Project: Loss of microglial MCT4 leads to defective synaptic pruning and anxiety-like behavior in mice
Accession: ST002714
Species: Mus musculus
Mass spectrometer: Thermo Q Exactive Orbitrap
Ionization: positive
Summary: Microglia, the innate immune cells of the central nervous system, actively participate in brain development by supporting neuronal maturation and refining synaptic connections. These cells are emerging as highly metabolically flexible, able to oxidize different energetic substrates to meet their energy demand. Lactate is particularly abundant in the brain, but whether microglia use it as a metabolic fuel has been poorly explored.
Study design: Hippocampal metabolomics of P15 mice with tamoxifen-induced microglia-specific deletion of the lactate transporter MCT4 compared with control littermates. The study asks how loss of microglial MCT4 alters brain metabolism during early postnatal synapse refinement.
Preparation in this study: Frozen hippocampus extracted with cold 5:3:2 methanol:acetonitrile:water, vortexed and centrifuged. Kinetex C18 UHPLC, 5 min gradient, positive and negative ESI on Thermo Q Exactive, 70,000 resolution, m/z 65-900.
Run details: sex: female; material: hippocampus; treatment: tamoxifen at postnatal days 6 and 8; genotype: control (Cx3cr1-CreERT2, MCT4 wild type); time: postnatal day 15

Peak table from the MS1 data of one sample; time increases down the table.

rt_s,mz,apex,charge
45,118.979,1.1e5,-
45,140.021,1.1e5,-
45,83.058,1.1e5,-
45,190.029,9.9e4,-
45,130.534,9.0e4,-
45,238.000,7.9e4,-
45,232.466,7.9e4,-
45,333.961,7.0e4,-
45,114.055,6.9e4,-
45,317.997,6.1e4,-
45,236.995,5.3e4,-
46,177.958,3.4e5,-
46,291.907,3.1e5,-
46,123.061,2.5e5,-
46,90.009,2.1e5,-
46,130.509,2.1e5,-
46,332.934,1.4e5,-
46,275.934,1.3e5,-
46,288.942,1.3e5,-
46,140.996,1.2e5,-
46,210.471,1.1e5,-
46,176.499,8.9e4,-
46,164.930,8.7e4,-
46,116.986,8.4e4,-
46,243.006,8.4e4,-
46,202.485,8.4e4,-
46,212.043,8.1e4,-
46,191.935,7.4e4,-
46,139.503,5.6e4,-
46,104.964,2.4e5,-
47,95.031,1.7e5,-
47,428.028,1.5e5,-
47,500.951,1.2e5,-
47,125.062,5.4e4,-
47,130.978,5.0e4,-
47,76.076,8.1e4,-
47,271.916,7.9e4,-
48,243.017,1.1e5,-
48,214.518,1.1e5,-
48,224.949,7.1e4,-
48,186.993,5.8e4,-
48,229.975,5.2e5,-
48,444.001,2.9e5,-
48,235.031,1.9e5,-
48,223.523,1.2e5,-
48,90.977,1.0e5,-
48,393.018,9.6e4,-
48,190.988,9.0e4,-
48,261.917,7.6e4,-
48,484.978,6.0e4,-
48,697.102,4.9e4,-
48,89.060,4.5e4,-
48,117.982,4.4e4,-
48,211.941,4.7e5,-
48,214.003,2.7e5,-
48,222.504,2.6e5,-
48,182.029,1.6e5,-
48,119.001,1.3e5,-
48,365.070,1.1e5,-
48,448.979,1.0e5,-
48,267.989,7.8e4,-
48,328.916,5.8e4,-
48,272.970,5.1e4,-
49,351.059,7.7e4,-
49,194.036,1.9e5,-
49,656.139,1.2e5,-
49,233.059,8.8e4,-
49,76.022,8.0e4,-
49,125.516,7.8e4,-
49,346.048,5.6e4,-
50,179.049,1.7e5,-
50,173.523,1.6e5,-
50,274.972,1.4e5,-
50,537.059,1.2e5,-
50,521.087,9.1e4,-
50,613.160,8.3e4,-
50,182.528,8.3e4,-
50,125.096,5.1e4,-
50,225.016,2.5e5,-
50,246.019,1.7e5,-
50,230.010,1.7e5,-
50,232.013,1.4e5,-
50,149.033,1.2e5,-
50,137.525,1.1e5,-
50,562.050,8.9e4,-
50,173.001,7.7e4,-
50,347.041,7.7e4,-
50,124.039,6.3e4,-
50,228.991,6.2e4,-
50,363.996,5.8e4,-
50,174.516,5.1e4,-
50,373.085,6.1e5,-
50,138.049,5.8e5,-
50,389.050,4.9e5,-
50,213.019,4.7e5,-
50,327.952,4.6e5,-
50,133.032,4.6e5,-
50,116.034,4.5e5,-
50,203.996,3.7e5,-
50,135.048,2.5e5,-
50,427.005,2.5e5,-
50,395.068,2.1e5,-
50,524.103,2.1e5,-
50,123.052,2.0e5,-
50,311.979,1.8e5,-
50,199.017,1.7e5,-
50,353.006,1.7e5,-
50,136.005,1.6e5,-
50,578.022,1.5e5,-
50,503.000,1.5e5,-
50,138.043,1.5e5,-
50,242.502,1.4e5,-
50,218.024,1.4e5,-
50,411.032,1.3e5,-
50,487.028,1.3e5,-
50,334.076,1.2e5,-
50,181.006,1.2e5,-
50,254.045,1.2e5,-
50,269.006,1.2e5,-
50,174.024,1.1e5,-
50,312.027,1.1e5,-
50,301.034,1.0e5,-
50,273.039,9.2e4,-
50,104.053,9.0e4,-
50,564.099,9.0e4,-
50,182.104,9.0e4,-
50,281.990,8.5e4,-
50,190.003,8.2e4,-
50,250.488,8.1e4,-
50,156.024,8.0e4,-
50,166.991,7.9e4,-
50,231.029,7.7e4,-
50,375.062,7.6e4,-
50,404.015,7.5e4,-
50,295.066,7.3e4,-
50,189.980,5.1e4,-
51,185.984,5.1e5,-
51,211.039,3.7e5,-
51,297.962,2.6e5,-
51,320.007,2.4e5,-
51,170.013,2.1e5,-
51,216.018,1.8e5,-
51,188.023,1.8e5,-
51,106.023,1.6e5,-
51,318.999,1.6e5,-
51,290.045,1.5e5,-
51,152.521,1.4e5,-
51,90.008,1.4e5,-
51,260.008,1.3e5,-
51,304.034,1.3e5,-
51,205.029,1.2e5,-
51,326.016,1.2e5,-
51,341.989,1.2e5,-
51,220.507,1.2e5,-
51,174.035,1.2e5,-
51,275.981,1.0e5,-
51,233.982,1.0e5,-
51,190.964,9.3e4,-
51,193.002,8.5e4,-
51,156.518,8.4e4,-
51,242.935,7.3e4,-
51,210.061,6.9e4,-
51,208.999,6.6e4,-
51,207.980,6.5e4,-
51,228.493,6.3e4,-
51,242.001,6.1e4,-
51,70.029,5.6e4,-
51,116.510,5.5e4,-
51,153.041,4.1e5,-
51,113.035,2.4e5,-
51,212.946,1.9e5,-
51,174.992,1.5e5,-
51,193.029,1.3e5,-
51,152.002,1.1e5,-
51,103.521,1.0e5,-
51,130.526,1.0e5,-
51,281.528,1.0e5,-
51,245.077,9.6e4,-
51,177.007,7.4e4,-
51,262.062,4.5e4,-
51,115.029,4.6e5,-
51,126.537,2.7e5,-
51,349.118,1.7e5,-
51,230.983,1.1e5,-
51,231.991,1.1e5,-
51,183.042,7.5e4,-
52,268.104,2.7e5,-
52,75.055,2.1e5,-
52,248.149,1.1e5,-
52,176.499,8.5e4,-
52,347.025,5.3e4,-
52,187.127,4.8e4,-
52,85.029,4.2e4,-
52,135.003,5.1e5,-
52,215.016,2.2e5,-
52,90.009,1.7e5,-
52,115.964,1.4e5,-
52,331.915,1.3e5,-
52,212.053,1.1e5,-
52,164.991,9.5e4,-
52,196.974,6.4e4,-
52,202.485,5.7e4,-
52,267.059,5.3e4,-
52,190.071,1.8e5,-
52,111.023,6.1e4,-
53,236.972,5.3e4,-
53,108.518,4.8e4,-
53,234.928,7.0e4,-
53,242.983,6.3e4,-
53,196.009,5.2e4,-
53,219.988,4.3e4,-
53,89.060,4.2e4,-
54,168.013,1.2e5,-
54,151.938,3.3e4,-
54,136.048,1.8e5,-
54,126.987,1.5e5,-
54,110.016,1.4e5,-
54,229.032,8.5e4,-
54,437.134,6.6e4,-
54,170.033,5.5e4,-
54,161.970,4.9e4,-
54,107.518,4.7e4,-
54,222.012,4.1e4,-
54,70.065,3.9e4,-
54,136.076,4.2e5,-
54,165.055,2.9e5,-
54,154.059,2.1e5,-
54,123.044,1.8e5,-
54,183.986,1.0e5,-
54,119.049,9.1e4,-
54,147.044,7.8e4,-
54,182.979,7.5e4,-
54,275.934,5.3e4,-
54,224.949,4.1e4,-
54,81.015,3.4e4,-
55,115.964,1.8e5,-
55,264.990,4.8e4,-
56,94.065,5.4e4,-
56,199.169,4.0e4,-
56,100.014,3.2e4,-
56,195.968,4.3e5,-
56,287.980,1.2e5,-
56,210.933,6.7e4,-
56,153.998,1.8e5,-
56,84.056,1.5e5,-
56,139.076,6.7e4,-
56,189.018,5.2e4,-
56,288.921,4.7e4,-
56,155.000,4.4e4,-
56,137.051,4.0e4,-
57,327.080,6.2e5,1
57,192.540,2.8e5,2
57,359.017,1.1e5,-
57,174.535,9.1e4,-
57,400.044,8.5e4,-
57,181.032,6.5e4,-
57,180.012,4.7e4,-
57,135.993,3.6e4,-
57,200.526,3.9e5,2
57,284.099,2.0e5,-
57,90.009,1.7e5,-
57,90.529,7.0e4,-
57,245.161,6.1e4,-
57,252.991,5.0e4,-
57,101.509,3.7e4,-
57,257.046,3.7e4,-
57,410.039,3.4e4,-
57,307.044,2.5e5,-
57,273.018,5.5e4,-
57,137.041,4.6e4,-
57,133.050,4.3e4,-
58,369.013,8.7e4,-
58,154.942,6.0e4,-
58,81.014,5.3e4,-
58,213.979,7.3e4,-
58,172.953,6.5e4,-
58,164.136,3.9e4,-
58,183.138,3.4e4,-
58,322.077,3.3e5,1
58,241.155,2.7e5,-
58,176.038,2.4e5,-
58,344.059,9.6e4,-
58,182.977,9.6e4,-
58,255.006,6.7e4,-
58,107.529,5.9e4,-
58,232.027,5.5e4,-
58,209.015,5.3e4,-
58,204.980,4.9e4,-
58,277.103,4.7e4,-
58,123.117,4.3e4,-
58,173.117,4.2e4,-
58,155.071,4.1e4,-
58,115.979,3.7e4,-
58,158.013,3.3e4,-
58,72.045,3.1e4,-
59,115.964,2.4e5,-
59,143.082,4.6e4,-
59,151.938,3.4e4,-
59,143.959,2.9e4,-
59,176.066,4.0e4,-
59,241.216,4.0e4,-
59,141.953,3.9e4,-
59,199.133,3.8e4,-
59,172.153,3.4e4,-
59,81.070,8.4e4,-
59,122.097,4.4e4,-
59,149.019,4.0e4,-
59,144.024,3.9e4,-
59,137.096,3.7e4,-
59,242.158,3.6e4,-
60,129.091,3.0e4,-
60,151.097,5.4e4,-
60,144.066,3.0e4,-
61,195.121,4.7e4,-
61,150.128,4.0e4,-
61,365.069,3.6e4,-
61,170.033,3.5e4,-
61,77.043,3.4e4,-
61,197.985,3.4e4,-
61,92.522,2.6e5,-
61,89.060,5.1e4,-
61,169.123,5.0e4,-
61,97.065,4.9e4,-
61,153.066,4.4e4,-
61,100.039,2.7e4,-
61,110.017,1.8e5,-
61,154.984,1.7e5,-
61,111.522,1.3e5,-
61,117.960,1.1e5,-
61,183.986,1.1e5,-
61,229.155,7.2e4,-
61,98.995,4.8e4,-
61,117.982,4.7e4,-
61,123.117,4.2e4,-
61,175.048,4.0e4,-
61,190.979,3.9e4,-
61,94.547,3.9e4,-
61,106.029,3.4e4,-
62,173.078,1.2e5,-
62,154.999,6.1e4,-
62,213.983,9.9e4,-
62,133.975,9.0e4,-
62,156.995,7.1e4,-
62,112.520,5.7e4,-
62,197.993,4.6e4,-
62,174.999,4.5e4,-
62,382.837,4.1e4,-
62,182.996,3.5e4,-
63,218.139,3.0e5,-
63,115.964,2.7e5,-
63,238.928,1.0e5,-
63,262.165,1.0e5,-
63,220.891,9.7e4,-
63,181.993,8.1e4,-
63,154.967,5.9e4,-
63,322.107,5.3e4,-
63,219.988,5.1e4,-
63,201.991,4.9e4,-
63,253.008,4.7e4,-
63,115.979,4.6e4,-
63,136.931,3.6e4,-
63,209.974,3.5e4,-
63,138.991,3.5e4,-
63,164.067,3.5e4,-
63,183.138,3.2e4,-
63,162.059,1.0e5,-
63,108.518,5.6e4,-
63,124.087,3.3e4,-
63,107.518,5.0e4,-
63,117.970,3.7e4,-
64,110.017,1.7e5,-
64,113.960,1.1e5,-
64,107.529,4.8e4,-
64,183.982,4.7e4,-
64,282.905,4.1e4,-
64,111.537,4.0e4,-
64,236.995,3.9e4,-
65,77.043,4.1e4,-
65,85.076,1.1e5,-
65,141.994,5.6e4,-
65,101.509,4.6e4,-
65,181.084,4.3e4,-
65,167.982,3.8e4,-
65,213.979,3.7e4,-
65,197.154,3.5e4,-
65,144.066,3.5e4,-
65,212.001,2.8e4,-
66,252.944,6.7e4,-
66,159.006,5.7e4,-
66,213.185,3.6e4,-
66,100.024,3.5e4,-
66,128.019,5.1e4,-
66,82.019,4.7e4,-
66,344.059,4.0e4,-
66,100.513,3.8e4,-
66,110.016,1.5e5,-
66,104.532,4.8e4,-
66,120.966,4.6e4,-
66,117.982,4.0e4,-
66,141.051,3.0e4,-
